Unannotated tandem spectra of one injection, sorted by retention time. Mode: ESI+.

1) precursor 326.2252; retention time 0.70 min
75.0067   13
98.0620   11
99.0936   15
102.0532   15
116.0725   18
120.0542   12
146.0283   39
172.0358   19
190.0352   30
194.0876   11
202.0899   14
206.0327   13
213.1262   100
214.1259   13
230.1220   13
233.0808   11
291.0373   11
292.1694   11

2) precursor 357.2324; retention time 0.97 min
70.0673   10
84.0465   15
130.0577   9
147.0778   51
152.0591   6
154.0912   10
168.0871   7
169.0803   9
181.1037   9
183.1451   8
185.1696   5
210.0874   7
213.0916   7
227.1082   14
244.1301   100
245.1316   7
285.0759   10
320.0553   7

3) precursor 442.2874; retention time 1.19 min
70.0728   8
71.0687   8
98.0999   7
133.0654   8
139.0880   9
141.1100   7
155.1165   8
185.1635   14
188.1022   8
211.1145   7
213.0895   16
213.1664   7
230.1199   100
231.1174   11
233.0712   15
244.1343   6
300.0562   7
318.0176   8

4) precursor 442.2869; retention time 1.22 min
68.0545   7
70.0673   22
86.0984   9
126.0640   8
133.0577   6
183.1452   9
185.1521   7
188.0779   6
213.0989   22
214.1255   5
229.1556   6
230.1150   100
231.1241   8
233.0706   6
244.1275   19
274.0976   5
326.1967   7
412.1404   6

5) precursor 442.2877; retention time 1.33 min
70.0695   11
86.0994   31
158.1239   6
173.0656   6
173.1327   16
183.1455   7
185.1716   21
196.0640   8
212.1065   13
213.0904   26
214.1061   6
227.1092   7
230.1176   100
231.1239   16
244.1262   14
245.1249   7
317.0973   7
440.3001   7

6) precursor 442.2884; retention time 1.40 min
70.0671   6
147.0774   4
173.1405   6
185.1685   15
212.1057   4
213.0946   20
215.0869   6
217.1109   4
228.1142   4
230.1134   100
231.1149   20
233.0830   5
244.1228   10
245.1040   4
253.9953   6
261.1050   4
328.1792   5
329.1962   6

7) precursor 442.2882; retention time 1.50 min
70.0681   7
86.0997   17
128.1049   4
130.0457   5
147.0801   12
173.1242   4
185.1665   8
197.1364   5
201.1277   5
212.0971   9
213.0894   23
214.1219   5
230.1181   100
231.1203   18
233.0702   18
238.0310   4
244.1304   16
325.1847   5

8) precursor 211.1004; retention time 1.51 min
83.0619   8
84.9664   6
118.0510   6
140.9660   8
153.0433   7
168.0691   100
169.0764   5
179.0707   5
181.0723   14
182.0859   7
183.0979   34
196.0663   34
197.0682   22

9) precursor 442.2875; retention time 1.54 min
72.0878   3
86.0977   16
98.0619   4
116.0688   4
133.0676   5
147.0769   6
159.0871   5
185.1684   11
197.1364   3
213.0938   32
229.1655   3
230.1151   100
231.1199   16
233.0746   10
234.0840   7
244.1339   15
319.1094   4
329.1799   3

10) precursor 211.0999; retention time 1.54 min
110.0803   12
115.0575   5
118.0649   7
144.0630   7
164.1191   6
168.0707   100
168.9891   6
169.0714   6
183.0956   74
184.0955   5
193.0793   7
194.0874   6
196.0676   33
197.0732   6
198.0818   7

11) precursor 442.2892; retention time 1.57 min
70.0705   3
86.1014   11
133.0623   6
147.0812   3
155.1162   4
169.1454   3
173.1296   7
185.1671   17
186.1722   3
213.0955   13
214.1022   6
227.1049   7
230.1167   100
231.1174   18
233.0701   6
244.1319   15
315.1927   3
329.1909   5

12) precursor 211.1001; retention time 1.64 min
85.0839   4
86.0982   4
105.0497   3
142.0578   4
145.0516   3
156.0704   3
165.0595   3
166.0647   5
168.0724   100
169.0750   11
181.0749   5
182.0883   14
183.0948   55
184.0952   3
185.0654   4
196.0631   47
197.0675   24
200.0648   3

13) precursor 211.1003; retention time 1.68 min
80.0570   3
102.9693   3
114.0953   3
115.0231   5
118.0577   3
141.0641   4
156.0861   3
166.0639   4
168.0708   100
169.0760   16
171.0584   4
181.0827   12
182.0834   14
183.0956   28
193.0848   8
195.0651   4
196.0622   35
197.0723   11

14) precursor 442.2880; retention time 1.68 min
70.0672   9
86.1005   14
87.0946   6
116.0715   6
147.0786   24
173.1331   17
185.0963   7
185.1715   20
209.0995   10
211.1415   7
213.0946   24
227.1096   11
229.1650   8
230.1170   100
233.0764   12
244.1327   80
245.1279   6
328.1565   6

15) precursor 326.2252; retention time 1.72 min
85.0370   6
99.0364   8
115.0918   8
116.0786   13
165.0591   7
165.1661   6
166.0685   7
169.0604   6
169.1384   8
176.0300   7
177.0548   9
183.1504   20
192.0503   9
213.1250   100
214.1411   12
215.1571   7
241.1193   7
303.1112   9

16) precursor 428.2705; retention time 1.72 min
70.0620   6
86.1023   8
101.0747   6
117.0835   5
130.0552   15
147.0790   26
157.1315   5
164.0784   6
197.1275   9
201.1032   6
204.1156   7
223.0408   6
227.0983   9
244.1304   100
245.1370   18
246.1338   5
259.1012   6
317.0972   6

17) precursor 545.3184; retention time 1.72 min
171.1104   10
199.1085   21
202.1215   17
213.0863   10
215.1428   100
216.1473   23
230.1161   93
231.1252   11
233.1391   10
236.0878   10
253.0880   12
285.1550   14
314.1414   14
316.1961   16
331.1633   36
332.1533   13
382.2281   11
410.2202   15

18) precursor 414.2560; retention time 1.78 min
70.0687   7
84.0440   3
86.1030   11
130.0521   20
131.1093   3
143.1230   11
144.1245   3
147.0793   71
148.0847   7
171.1446   4
183.1509   5
198.1196   5
199.1106   3
213.1277   27
214.1308   4
227.1084   8
244.1328   100
245.1356   6

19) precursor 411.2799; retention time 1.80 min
70.0656   14
71.0741   6
72.0825   7
116.0732   15
120.0712   6
130.0582   9
143.1237   9
147.0792   34
213.1244   69
214.1277   10
227.1116   11
235.0509   5
239.0996   8
244.1336   100
245.1314   7
288.2818   10
308.1039   9
381.6927   7

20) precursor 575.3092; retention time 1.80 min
98.0621   22
126.0555   24
198.1204   19
215.1440   12
216.1051   18
217.1370   100
218.1404   19
226.1199   17
234.1158   26
245.1334   42
246.1341   22
247.1252   14
300.1225   12
314.1345   18
323.1728   13
331.1686   50
428.2182   79
429.2162   22

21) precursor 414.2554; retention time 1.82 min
70.0649   15
84.0876   7
86.0978   8
115.0989   4
130.0562   14
143.1203   11
147.0803   64
171.1465   12
172.1502   6
195.0866   6
199.1498   5
203.1064   6
213.1276   86
214.1310   8
227.1013   21
229.1564   7
244.1309   100
245.1360   21

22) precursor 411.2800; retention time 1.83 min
83.0620   5
147.0810   9
154.1259   4
162.0194   4
171.1509   17
172.1614   4
196.0733   4
203.1064   4
209.1281   5
213.1280   100
214.1289   16
227.1105   7
244.1339   26
245.1311   4
262.1169   4
268.1682   5
301.1064   4
327.2002   5

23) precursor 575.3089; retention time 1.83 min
86.0985   11
98.0685   11
120.0853   44
195.1194   21
198.1277   19
216.1047   12
217.1332   39
218.1444   14
226.1185   46
229.0985   12
244.1383   19
245.1311   46
323.1715   21
331.1680   69
332.1617   11
341.1951   12
428.2116   100
429.2143   22

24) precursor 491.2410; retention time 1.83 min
70.0691   7
120.0822   11
147.0792   10
171.0780   17
176.0374   8
182.0467   53
183.1512   10
199.0774   7
217.1378   22
227.1104   7
229.1596   100
230.1588   22
244.1345   26
245.1337   13
246.1443   7
247.0626   7
341.1868   32
342.1918   7

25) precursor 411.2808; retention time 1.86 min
70.0671   9
71.0663   2
72.0830   7
72.9999   3
84.0817   3
116.0737   19
130.0531   3
149.0559   3
171.1523   12
172.1485   3
199.1466   5
202.1263   3
211.0444   3
213.1254   100
214.1327   7
226.1266   2
251.1236   2
359.1941   4

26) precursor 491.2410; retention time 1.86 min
101.0256   19
147.0795   14
164.0380   19
171.0785   47
176.0422   16
182.0493   62
183.0529   17
201.1381   16
217.1374   28
221.0591   13
229.1570   100
230.1661   14
244.1362   51
245.1288   20
246.0492   14
263.0726   34
296.1284   14
341.1779   33

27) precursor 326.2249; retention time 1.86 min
70.0687   21
86.0984   14
116.0719   9
117.0767   9
120.0473   13
171.1174   10
183.0766   8
183.1524   20
185.1612   8
190.0353   21
213.1268   100
214.1364   12
216.1456   7
229.1609   17
239.0947   8
257.1556   8
262.1373   8
269.1396   7

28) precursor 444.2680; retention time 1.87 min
70.0661   8
86.0984   24
130.0531   15
147.0816   29
166.0571   9
173.1284   19
182.0947   10
185.1612   9
225.1117   9
227.1104   18
230.1104   26
231.1069   22
232.1020   10
244.1355   100
245.1294   27
263.1704   9
287.1789   8
310.1549   9

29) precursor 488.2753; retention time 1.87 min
70.0646   12
84.0466   22
147.0829   31
171.0797   17
176.0386   15
182.0555   15
183.1571   15
217.1352   51
227.1060   14
229.1573   100
233.1151   14
240.1060   16
244.1324   75
245.1278   35
317.1316   12
341.1859   67
342.1806   20
379.6655   12

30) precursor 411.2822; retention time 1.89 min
70.0684   6
72.0851   2
116.0737   15
171.1515   15
199.1479   4
213.1265   100
214.1290   13
215.1316   1
407.1350   1

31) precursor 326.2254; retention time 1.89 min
70.0686   18
72.0770   9
98.0620   9
116.0766   18
129.1086   9
137.0058   14
146.0337   9
172.0530   11
181.1023   12
190.0363   11
192.0356   9
202.1351   11
209.1184   11
213.1268   100
214.1237   19
215.1330   9
229.1613   12
255.0538   9

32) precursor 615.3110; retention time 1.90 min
129.1088   3
150.0576   4
151.0547   3
181.1046   4
195.1169   4
209.0962   5
222.1244   16
240.1397   13
241.1441   4
247.1143   100
248.1198   9
249.1106   5
323.1722   3
351.1703   17
358.1459   4
369.1834   25
387.2012   3
466.2296   5

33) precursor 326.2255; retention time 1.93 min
70.0665   18
86.0982   5
116.0713   10
129.0950   6
137.0056   6
149.1334   5
153.1141   5
166.0847   5
167.0967   5
172.0438   5
183.1481   12
185.1780   10
213.1257   100
214.1288   12
223.0119   4
229.1560   10
235.1187   5
283.1522   5

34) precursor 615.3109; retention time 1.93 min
129.1023   7
181.0955   10
209.0956   11
212.1061   6
223.1124   9
229.1642   10
240.1465   10
247.1120   100
248.1116   17
249.1087   10
258.1160   7
339.1993   7
351.1631   10
369.1736   17
386.1609   10
437.2283   7
466.2336   10
597.2798   8

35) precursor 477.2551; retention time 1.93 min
124.0396   12
150.0591   13
151.0697   20
156.0782   16
157.1012   55
167.0800   19
168.0685   24
185.1012   17
214.0567   28
215.1337   11
217.1133   14
229.1595   100
230.1602   12
237.1268   20
249.0938   36
281.0715   21
378.1414   29
431.1978   11

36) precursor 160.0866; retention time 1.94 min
77.0429   46
91.0528   73
92.0530   29
104.0589   27
105.0496   33
116.0510   20
117.0641   100
118.0717   77
119.0712   21
129.0516   19
131.0725   19

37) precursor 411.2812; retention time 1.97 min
72.0878   5
85.0899   4
104.0526   5
108.0434   4
116.0749   8
117.0766   5
136.0748   4
150.1083   4
152.0671   4
171.1550   12
175.1263   4
185.0396   4
203.1242   5
213.1272   100
214.1253   19
215.1425   12
294.6917   4
330.2045   6

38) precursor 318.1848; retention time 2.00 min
70.0675   14
84.0795   24
98.0622   15
120.0867   32
125.0767   33
129.1081   13
130.0898   17
153.1095   19
154.1073   17
181.1031   19
217.1404   20
227.1263   36
244.1726   35
254.1289   16
255.1181   28
282.1656   16
300.1745   100
301.1756   24

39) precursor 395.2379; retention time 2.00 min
110.0745   84
120.0862   21
121.0412   14
155.1015   40
156.0868   15
174.0990   13
183.1459   17
199.1109   13
217.1157   29
218.1221   22
221.1035   22
227.1012   14
244.1682   19
245.1198   28
249.1007   32
266.1329   100
267.1413   21
327.1614   14

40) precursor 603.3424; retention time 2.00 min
136.0779   4
147.0792   14
169.1378   8
197.1324   18
198.1336   5
199.0749   2
233.1333   9
234.1237   3
244.1331   100
245.1381   13
246.1349   2
261.1267   10
262.1321   3
360.1942   10
361.1973   2
369.3655   2
407.1955   11
504.2529   4

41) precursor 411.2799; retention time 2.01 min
70.0675   11
72.0772   7
84.0818   6
86.0985   6
112.1231   8
116.0726   21
129.1028   6
199.1471   10
213.1263   100
214.1332   6
215.1397   6
216.1365   7
244.1284   7
280.0725   6
327.1773   7
349.6899   6
351.1337   6
356.0603   6

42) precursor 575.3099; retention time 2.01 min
70.0689   28
120.0850   14
191.1331   14
201.1399   14
214.1263   12
216.1404   13
217.1358   47
218.1326   13
226.1230   25
229.1565   15
230.1217   19
244.1360   13
245.1313   43
246.1344   18
331.1665   36
369.8066   12
428.2173   100
429.2102   13

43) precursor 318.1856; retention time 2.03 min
84.0864   14
120.0873   20
125.0737   18
130.0718   32
147.1159   9
153.1082   8
158.0599   8
181.1010   16
217.1319   15
226.1582   9
227.1233   38
228.1266   27
244.1693   24
255.1178   13
256.1041   8
282.1772   10
300.1738   100
301.1783   18

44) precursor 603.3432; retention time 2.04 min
130.0545   2
136.0820   7
147.0803   11
169.1364   11
197.1323   16
198.1348   3
227.1086   7
233.1315   10
244.1342   100
245.1330   10
261.1277   5
360.1937   7
361.1889   2
407.1935   8
408.1962   2
457.2532   3
489.2346   2
504.2462   6

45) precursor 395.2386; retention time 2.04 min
86.1009   10
110.0752   100
155.0988   15
175.1013   12
199.1137   11
207.1267   9
208.1153   18
213.1240   13
217.1263   26
218.1233   12
221.1089   10
235.1241   11
249.1040   15
266.1263   77
314.1760   10
322.1738   10
327.2002   11
340.9950   10

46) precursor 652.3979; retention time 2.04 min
181.0997   4
195.1193   3
208.1107   13
209.0979   5
211.1488   6
217.1215   30
226.1206   7
276.1745   4
296.1663   4
314.1764   100
315.1780   13
321.1959   6
322.1805   15
339.2044   16
340.2107   4
427.2563   3
634.3569   7
635.3582   4

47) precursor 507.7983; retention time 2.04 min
110.0735   28
138.0708   12
155.0950   15
181.0928   11
213.1238   15
217.1221   100
235.1237   13
266.1266   27
286.1473   11
314.1761   55
315.1764   12
328.6941   21
337.1917   15
345.1718   17
346.1573   17
363.1764   20
474.2131   16
491.2381   14

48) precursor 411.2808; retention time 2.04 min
70.0728   12
110.0739   7
116.0720   12
166.1264   9
168.0297   9
171.1509   11
202.0358   8
213.1252   100
214.1287   14
221.1034   8
244.1251   9
260.1289   10
261.1065   7
272.0970   7
275.1549   7
322.8791   8
329.1749   9
353.0997   9

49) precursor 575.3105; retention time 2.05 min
120.0794   14
167.1183   18
198.1250   19
209.1004   13
212.1440   16
216.1212   21
217.1344   80
230.1169   33
231.1146   23
245.1318   61
263.1500   13
318.1317   14
323.1769   19
331.1652   100
332.1696   13
344.1806   19
428.2214   90
447.3035   13

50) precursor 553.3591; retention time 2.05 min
147.0795   21
167.0808   10
183.1524   28
184.1137   20
197.1331   5
201.1241   9
211.1483   23
212.1090   23
213.1288   7
227.1108   7
229.1520   11
241.1516   7
244.1340   100
245.1360   9
250.0501   6
327.1646   6
343.2047   9
467.2523   6

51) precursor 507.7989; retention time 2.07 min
110.0751   28
155.0982   22
181.1014   12
191.0831   23
208.1119   14
209.0955   11
213.1309   11
217.1217   100
218.1242   14
266.1257   42
314.1748   74
328.1835   13
328.6939   12
345.1721   29
346.1539   23
363.1831   34
473.2227   12
474.2147   36

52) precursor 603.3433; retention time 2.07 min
70.0674   2
136.0788   5
137.0805   2
147.0790   12
148.0769   2
169.1361   12
197.1313   18
227.1065   6
233.1314   8
244.1338   100
245.1349   13
261.1296   5
326.1786   4
360.1974   7
407.1942   8
408.1968   3
457.2411   4
504.2500   5

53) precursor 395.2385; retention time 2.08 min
70.0715   9
110.0746   69
124.0966   14
138.0674   14
155.0959   30
176.0893   11
211.1422   11
217.1192   24
220.1184   23
230.1317   11
249.0961   35
266.1307   100
296.1636   10
302.1577   10
318.2335   9
328.1432   24
345.1693   13
363.1738   19

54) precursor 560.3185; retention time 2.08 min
70.0673   3
86.0987   4
140.0733   3
168.0713   3
185.0955   1
187.0728   1
199.1109   2
203.1078   18
204.1086   1
211.1466   2
217.1226   100
218.1229   7
231.1020   43
232.1028   4
244.1374   2
245.1201   4
330.2088   3
344.1898   3

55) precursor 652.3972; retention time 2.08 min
183.1520   3
208.1156   9
213.1311   3
217.1229   28
226.1191   8
276.1749   8
296.1703   4
314.1752   100
315.1775   10
321.1914   7
322.1819   12
323.1835   4
339.2016   16
340.2062   4
427.2516   4
436.2546   4
634.3596   8
635.3627   4

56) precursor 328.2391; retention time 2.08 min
70.0673   17
86.0957   20
98.0620   16
146.0362   23
180.1216   14
183.1519   100
190.0355   24
199.1169   15
207.1016   30
208.1111   22
211.1550   22
213.1211   16
214.1259   19
215.1439   77
229.1590   100
230.1654   20
276.1740   16
322.1783   16

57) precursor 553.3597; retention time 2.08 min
147.0793   24
167.0805   5
169.1385   5
183.1504   11
184.1146   3
196.0618   7
201.1271   5
211.1478   21
212.1089   37
213.1016   3
227.1058   7
229.1586   6
244.1326   100
245.1361   7
292.2127   4
310.1490   7
327.1628   19
343.1964   8

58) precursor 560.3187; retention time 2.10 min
70.0710   10
140.0744   7
141.1062   8
148.0613   9
164.0702   5
169.0999   5
185.0963   5
203.1082   38
217.1222   100
217.2186   4
218.1271   12
231.1014   60
233.1001   5
245.1150   17
246.1299   5
273.1173   4
326.8537   5
330.2079   14

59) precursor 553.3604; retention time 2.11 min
130.0530   4
147.0784   21
169.1384   3
183.1530   8
211.1448   24
212.1065   5
213.1008   3
227.1066   9
229.1554   9
241.1588   2
244.1320   100
245.1345   7
310.2202   7
311.2220   4
327.1725   2
343.2020   3
440.2483   4
441.2635   3

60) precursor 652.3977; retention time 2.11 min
181.1011   6
183.1510   7
197.1275   7
208.1056   8
211.1480   8
217.1237   38
224.1058   7
226.1173   9
276.1693   9
294.1868   6
296.1537   8
314.1737   100
315.1787   14
316.1796   8
321.1934   12
322.1784   12
339.2033   20
634.3529   22

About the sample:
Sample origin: Pseudomonas aeruginosa
MS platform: microTOF LC
Study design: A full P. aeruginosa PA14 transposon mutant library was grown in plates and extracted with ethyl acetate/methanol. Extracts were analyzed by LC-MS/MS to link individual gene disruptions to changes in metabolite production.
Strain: PA14
Genotype: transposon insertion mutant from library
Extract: ethyl acetate/methanol
Dataset: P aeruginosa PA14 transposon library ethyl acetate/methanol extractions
